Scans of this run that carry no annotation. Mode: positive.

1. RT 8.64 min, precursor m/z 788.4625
184.0736 : 61; 189.0313 : 55; 241.0627 : 126; 245.0939 : 193; 301.1560 : 30
315.1367 : 12; 345.1468 : 13; 371.1984 : 35; 401.2090 : 999; 645.2961 : 12
701.3590 : 114; 788.4561 : 21

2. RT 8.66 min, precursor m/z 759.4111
133.9102 : 12; 184.0734 : 28; 189.0309 : 35; 241.0626 : 106; 245.0937 : 164
297.1227 : 14; 301.1554 : 28; 345.1450 : 21; 371.1981 : 46; 401.2088 : 999
405.4323 : 12; 673.7697 : 11; 701.3577 : 128

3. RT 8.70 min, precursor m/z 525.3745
124.9394 : 14; 183.9895 : 838; 185.0150 : 384; 186.0119 : 205; 506.3418 : 45
507.4070 : 306; 508.3568 : 999; 509.2607 : 13

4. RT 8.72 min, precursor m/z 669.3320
181.0262 : 180; 189.0315 : 28; 227.0472 : 31; 231.0784 : 13; 239.0477 : 11
241.0630 : 14; 245.0941 : 78; 257.0574 : 14; 283.1099 : 119; 295.1099 : 15
297.1255 : 18; 313.1202 : 304; 327.1363 : 15; 339.1726 : 29; 353.1876 : 27
369.1827 : 999; 383.1984 : 37; 501.1440 : 37; 557.2072 : 547; 613.2697 : 935
669.3320 : 443

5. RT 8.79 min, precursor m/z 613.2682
175.0158 : 22; 181.0263 : 73; 189.0314 : 52; 227.0472 : 58; 231.0782 : 10
239.0472 : 21; 241.0627 : 22; 245.0941 : 89; 257.0577 : 27; 283.1098 : 138
297.1255 : 31; 313.1202 : 999; 327.1361 : 28; 353.1884 : 18; 369.1829 : 308
383.1985 : 20; 501.1443 : 86; 557.2073 : 843; 613.2699 : 394

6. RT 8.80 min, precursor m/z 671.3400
181.0262 : 217; 182.0298 : 42; 189.0314 : 35; 227.0472 : 29; 245.0939 : 77
246.0973 : 45; 283.1096 : 104; 284.1130 : 79; 285.1151 : 18; 313.1201 : 237
314.1237 : 211; 315.1261 : 53; 339.1730 : 21; 340.1752 : 27; 354.1915 : 23
369.1827 : 634; 370.1863 : 848; 371.1887 : 264; 383.1982 : 18; 384.2021 : 29
502.1464 : 35; 557.2076 : 144; 558.2101 : 539; 559.2126 : 282; 613.2681 : 115
614.2724 : 999; 615.2761 : 634; 671.3392 : 368

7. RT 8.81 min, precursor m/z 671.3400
369.1579 : 50; 370.1629 : 58; 371.1451 : 11; 557.1927 : 22; 558.1935 : 68
559.2061 : 21; 613.6060 : 252; 614.2917 : 999; 615.1533 : 313

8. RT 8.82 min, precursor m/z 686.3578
184.0518 : 148; 313.3210 : 34; 324.1100 : 31; 395.2744 : 38; 413.2449 : 81
431.0014 : 39; 440.2143 : 37; 459.2660 : 104; 487.2939 : 53; 525.2969 : 43
538.4880 : 61; 546.2823 : 73; 571.4593 : 31; 583.1271 : 64; 598.4626 : 51
625.6006 : 51; 626.8354 : 85; 627.4657 : 111; 628.4464 : 118; 636.1281 : 33
648.3843 : 56; 651.2870 : 67; 654.3588 : 34; 664.8052 : 56; 667.6186 : 94
668.5015 : 284; 669.3181 : 999; 671.5276 : 41

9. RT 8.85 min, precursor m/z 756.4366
181.0264 : 37; 184.0737 : 32; 189.0318 : 11; 227.0465 : 12; 245.0943 : 34
283.1090 : 57; 297.1245 : 11; 313.1203 : 161; 339.1751 : 17; 353.1877 : 16
369.1827 : 518; 383.1988 : 17; 501.1397 : 28; 557.2073 : 421; 613.2697 : 999
669.3319 : 622

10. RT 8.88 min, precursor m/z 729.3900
184.0798 : 38; 267.2385 : 28; 359.2083 : 25; 371.1533 : 28; 447.1466 : 26
459.2764 : 24; 507.1902 : 25; 524.4793 : 29; 547.2867 : 51; 562.1436 : 34
599.4643 : 39; 613.3500 : 44; 614.3453 : 127; 626.2267 : 133; 641.3641 : 32
642.9877 : 31; 644.2531 : 129; 666.2620 : 30; 669.3285 : 335; 670.2719 : 999
671.4619 : 476; 680.5394 : 30; 692.4830 : 46; 697.3053 : 77; 710.7669 : 46
711.5757 : 193; 712.6031 : 83; 718.3557 : 25

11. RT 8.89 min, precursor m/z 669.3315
175.0156 : 14; 181.0262 : 198; 189.0314 : 27; 227.0471 : 30; 231.0778 : 12
239.0477 : 10; 241.0624 : 13; 245.0939 : 84; 257.0573 : 16; 283.1097 : 123
295.1092 : 13; 297.1249 : 17; 313.1201 : 305; 327.1361 : 15; 339.1721 : 28
353.1881 : 30; 369.1826 : 999; 383.1985 : 34; 501.1449 : 39; 557.2070 : 563
613.2694 : 929; 669.3318 : 430

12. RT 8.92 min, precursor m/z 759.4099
123.8614 : 29; 127.0152 : 79; 131.9107 : 28; 137.9073 : 26; 184.0735 : 909
185.0779 : 54; 189.0322 : 49; 197.0579 : 71; 227.0681 : 384; 241.0631 : 87
245.0942 : 187; 283.2636 : 38; 345.1438 : 26; 359.1414 : 35; 359.4200 : 25
363.1701 : 92; 371.1951 : 58; 401.2087 : 999; 419.2354 : 62; 484.0009 : 26
575.3509 : 269; 585.4172 : 26; 615.2731 : 38; 616.2836 : 43; 672.3399 : 77
674.9568 : 26; 691.3167 : 32; 701.3583 : 213

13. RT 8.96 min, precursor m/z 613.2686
175.0157 : 15; 181.0261 : 79; 184.0738 : 13; 189.0315 : 46; 195.0420 : 20
227.0472 : 49; 239.0471 : 19; 241.0627 : 19; 245.0939 : 83; 257.0577 : 24
283.1097 : 127; 297.1253 : 31; 313.1201 : 999; 327.1358 : 27; 353.1879 : 15
369.1827 : 301; 383.1988 : 16; 501.1440 : 91; 557.2071 : 830; 613.2695 : 398

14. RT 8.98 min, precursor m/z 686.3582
183.9855 : 399; 355.2905 : 16; 397.2849 : 15; 412.2679 : 17; 413.2628 : 33
430.2413 : 20; 431.1334 : 25; 459.4323 : 51; 524.6187 : 16; 525.3834 : 28
546.4561 : 49; 547.5150 : 30; 569.5200 : 32; 571.4473 : 24; 581.4730 : 20
604.4991 : 22; 623.2808 : 18; 625.6522 : 29; 626.5535 : 20; 627.4470 : 67
628.4391 : 64; 642.4529 : 24; 648.2952 : 63; 651.7538 : 33; 667.7745 : 26
668.6953 : 158; 669.4387 : 999; 670.4429 : 17

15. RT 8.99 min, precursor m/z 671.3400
181.0260 : 184; 182.0295 : 52; 183.0298 : 21; 189.0322 : 26; 195.0419 : 24
227.0467 : 20; 245.0934 : 63; 246.0975 : 45; 283.1094 : 75; 284.1129 : 72
285.1154 : 34; 313.1198 : 166; 314.1234 : 185; 315.1262 : 84; 340.1763 : 27
369.1825 : 442; 370.1861 : 739; 371.1885 : 423; 384.1983 : 15; 385.2018 : 13
502.1486 : 17; 557.2126 : 56; 558.2103 : 306; 559.2122 : 459; 613.2636 : 41
614.2717 : 521; 615.2753 : 999; 671.3381 : 579

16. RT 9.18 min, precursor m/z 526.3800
183.9880 : 298; 185.0044 : 124; 186.0178 : 56; 506.3754 : 51; 507.3025 : 680
508.2919 : 999

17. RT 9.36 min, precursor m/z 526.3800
104.1069 : 370; 105.1102 : 131; 106.1114 : 12; 124.9996 : 12; 167.9799 : 117
184.0735 : 999; 185.0772 : 373; 185.9910 : 11; 186.0779 : 272; 258.1128 : 14
343.3112 : 21; 465.2350 : 488; 483.2472 : 26; 508.3669 : 108; 526.3768 : 292

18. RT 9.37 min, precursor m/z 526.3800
184.0567 : 285; 185.0437 : 121; 186.0287 : 61; 465.2549 : 204; 506.3600 : 42
507.3888 : 472; 508.3642 : 999; 509.3132 : 17

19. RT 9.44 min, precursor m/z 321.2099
123.9261 : 57; 133.0163 : 66; 139.0145 : 65; 151.0460 : 76; 153.0543 : 75
154.0449 : 88; 158.8945 : 48; 177.1201 : 91; 190.9336 : 61; 193.1126 : 191
195.1357 : 126; 204.1311 : 66; 208.9790 : 71; 215.0233 : 49; 233.0961 : 152
245.1512 : 72; 251.1899 : 93; 257.1694 : 152; 261.0610 : 227; 263.1562 : 129
265.1435 : 79; 277.1851 : 96; 279.2104 : 116; 285.0533 : 117; 289.3563 : 178
291.2302 : 49; 303.2019 : 999; 304.1262 : 89

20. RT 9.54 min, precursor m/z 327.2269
89.0541 : 241; 123.0614 : 176; 133.0644 : 648; 137.0369 : 96; 139.0806 : 89
151.0674 : 75; 174.9940 : 71; 177.1189 : 465; 197.1154 : 56; 211.1190 : 140
221.1659 : 239; 225.2321 : 77; 235.2794 : 101; 239.0960 : 308; 240.0740 : 110
250.9151 : 448; 253.1666 : 385; 267.2480 : 223; 281.2779 : 154; 283.1765 : 201
285.1652 : 117; 291.3346 : 68; 295.2632 : 144; 299.2088 : 96; 308.3289 : 166
309.2842 : 999; 310.1956 : 235; 310.8284 : 70

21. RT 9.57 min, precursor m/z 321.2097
115.0613 : 51; 133.0209 : 51; 139.1077 : 73; 149.0524 : 195; 153.1336 : 115
162.9769 : 59; 165.1273 : 114; 172.9460 : 66; 183.1873 : 85; 192.1098 : 87
193.2211 : 62; 195.1388 : 175; 199.0990 : 50; 205.2294 : 72; 223.2339 : 66
224.0900 : 74; 233.1844 : 143; 239.1101 : 51; 247.2758 : 94; 249.0936 : 162
263.1982 : 60; 265.1651 : 156; 275.0770 : 68; 289.3351 : 235; 301.1588 : 49
302.2743 : 169; 303.1440 : 999; 304.0861 : 177

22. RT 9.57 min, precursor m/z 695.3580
90.9714 : 23; 147.8784 : 27; 184.0735 : 999; 185.0768 : 140; 236.9597 : 37
249.8544 : 26; 255.1223 : 30; 302.8283 : 23; 357.1424 : 42; 452.9022 : 24
457.1945 : 143; 533.5428 : 26; 579.3832 : 38; 621.1822 : 30

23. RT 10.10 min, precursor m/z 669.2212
104.1070 : 41; 168.0052 : 23; 181.0262 : 135; 189.0307 : 25; 195.0423 : 28
245.0952 : 60; 283.1098 : 92; 313.1204 : 300; 339.1767 : 36; 359.6559 : 22
369.1823 : 982; 373.7784 : 22; 482.3951 : 21; 501.0607 : 20; 501.1297 : 54
514.0215 : 27; 530.2181 : 70; 557.2075 : 471; 599.3444 : 23; 613.2683 : 999
644.0459 : 28

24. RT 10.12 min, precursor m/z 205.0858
95.0555 : 67; 121.1021 : 77; 136.0878 : 79; 149.1315 : 84; 162.9580 : 74
163.1116 : 173; 172.8889 : 69; 174.1344 : 73; 178.9604 : 81; 187.1469 : 83
205.0875 : 999

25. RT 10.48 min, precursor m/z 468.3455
283.0848 : 27; 336.7463 : 11; 366.1384 : 11; 381.2544 : 14; 407.1165 : 13
408.2982 : 34; 409.0856 : 35; 410.0743 : 34; 411.2166 : 15; 425.2453 : 177
432.3235 : 13; 433.3310 : 21; 450.1841 : 999; 451.2116 : 213; 459.8152 : 10

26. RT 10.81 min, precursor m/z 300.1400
125.0126 : 34; 127.1029 : 58; 131.0111 : 37; 136.1133 : 46; 139.0045 : 92
181.0955 : 55; 188.1678 : 42; 198.2482 : 31; 209.9083 : 32; 213.1215 : 47
214.2603 : 38; 214.9776 : 46; 225.2031 : 34; 226.2265 : 67; 228.1936 : 31
237.1330 : 30; 240.2549 : 111; 241.1303 : 99; 241.8482 : 68; 258.2231 : 43
259.2112 : 51; 265.0587 : 62; 268.3266 : 55; 272.2977 : 41; 281.2189 : 40
282.2499 : 958; 283.2076 : 999; 283.9469 : 30

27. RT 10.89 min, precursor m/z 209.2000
83.0673 : 24; 85.0333 : 60; 95.0849 : 10; 100.1067 : 166; 101.0106 : 15
115.1454 : 19; 121.0862 : 44; 123.9752 : 35; 133.0118 : 14; 137.0519 : 16
139.0333 : 437; 149.1139 : 657; 151.0895 : 22; 163.1294 : 17; 166.1857 : 138
167.1152 : 269; 168.0568 : 17; 173.1891 : 64; 177.0510 : 56; 179.1527 : 15
181.0652 : 79; 182.1689 : 359; 191.0838 : 999; 192.0822 : 33

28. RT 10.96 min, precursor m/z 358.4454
101.9969 : 87; 128.9679 : 113; 130.1477 : 130; 154.9612 : 117; 176.0983 : 121
221.1257 : 206; 252.3142 : 75; 264.2796 : 88; 265.0803 : 89; 269.2229 : 201
270.2889 : 295; 272.3141 : 128; 283.1763 : 84; 284.1157 : 99; 296.3536 : 124
298.3441 : 99; 300.0849 : 191; 300.9317 : 471; 309.2969 : 107; 311.3086 : 124
316.3643 : 85; 317.2921 : 136; 323.2843 : 163; 323.8928 : 177; 337.8782 : 131
339.3545 : 76; 340.2477 : 999; 341.1886 : 371

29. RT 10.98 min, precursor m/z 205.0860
104.0706 : 85; 121.1017 : 113; 135.0807 : 69; 135.1166 : 76; 143.0957 : 66
149.1334 : 120; 159.1164 : 100; 163.1123 : 149; 163.9650 : 70; 205.0876 : 999

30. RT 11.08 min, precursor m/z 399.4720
129.0402 : 25; 193.1523 : 24; 197.1665 : 17; 199.1315 : 137; 227.2119 : 16
235.1341 : 14; 251.2470 : 17; 253.2370 : 19; 255.2540 : 77; 269.1466 : 18
273.1263 : 27; 296.3337 : 71; 299.1300 : 924; 299.9812 : 38; 310.3364 : 69
311.2391 : 136; 312.2107 : 13; 325.2718 : 20; 339.2026 : 51; 341.2911 : 82
353.3416 : 40; 357.4104 : 21; 358.4301 : 999; 363.3062 : 30; 367.3629 : 17
376.4572 : 69; 381.2559 : 185; 382.1940 : 39

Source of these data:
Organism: Homo sapiens
Acquired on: LTQ Velos ETD
Study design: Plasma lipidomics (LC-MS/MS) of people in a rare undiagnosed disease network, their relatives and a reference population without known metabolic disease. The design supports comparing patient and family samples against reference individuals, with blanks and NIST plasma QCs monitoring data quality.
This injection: material: blood plasma; clinical group: undiagnosed disease network participant (proband or relative); method: LC-MS/MS lipidomics positive mode
Data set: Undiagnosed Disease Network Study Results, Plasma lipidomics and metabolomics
